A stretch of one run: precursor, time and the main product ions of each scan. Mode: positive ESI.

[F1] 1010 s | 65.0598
52.364:81 52.804:93 55.581:80 57.300:85 59.912:78 61.800:100

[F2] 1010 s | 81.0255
63.007:36 64.014:9 64.986:4 65.994:100

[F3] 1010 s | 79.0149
61.011:33 62.019:9 62.990:4 63.998:100

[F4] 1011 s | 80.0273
53.039:2 62.010:8 62.014:22 62.990:1 63.018:2 63.022:5 63.998:35 64.997:24 65.001:29 80.025:100

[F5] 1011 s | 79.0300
61.011:34 62.019:8 62.990:4 63.998:100

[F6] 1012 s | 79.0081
61.011:34 62.019:8 62.990:4 63.998:100

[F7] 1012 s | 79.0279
61.011:33 62.019:9 62.990:4 63.998:100

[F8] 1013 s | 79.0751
61.011:34 62.019:9 62.990:4 63.998:100

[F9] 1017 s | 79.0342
61.011:34 62.019:9 62.990:4 63.998:100

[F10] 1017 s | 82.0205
62.014:1 64.010:22 64.986:1 65.018:5 65.994:32 66.997:27 80.058:1 82.021:100

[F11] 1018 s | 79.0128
61.011:34 62.019:8 62.990:4 63.998:100

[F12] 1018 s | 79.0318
61.011:34 62.019:8 62.990:3 63.998:100

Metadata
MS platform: Q Exactive HF
Study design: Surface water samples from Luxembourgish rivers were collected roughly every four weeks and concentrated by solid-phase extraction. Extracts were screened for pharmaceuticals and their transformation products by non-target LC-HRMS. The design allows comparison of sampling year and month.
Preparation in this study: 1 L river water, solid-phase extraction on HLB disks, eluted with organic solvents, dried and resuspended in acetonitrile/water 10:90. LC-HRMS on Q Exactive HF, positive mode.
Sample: method: LC-HRMS Q Exactive HF, positive mode; setting: river, Luxembourg monitoring; material: river surface water; extract: solid-phase extraction (HLB disk), acetonitrile/water 10:90
Project: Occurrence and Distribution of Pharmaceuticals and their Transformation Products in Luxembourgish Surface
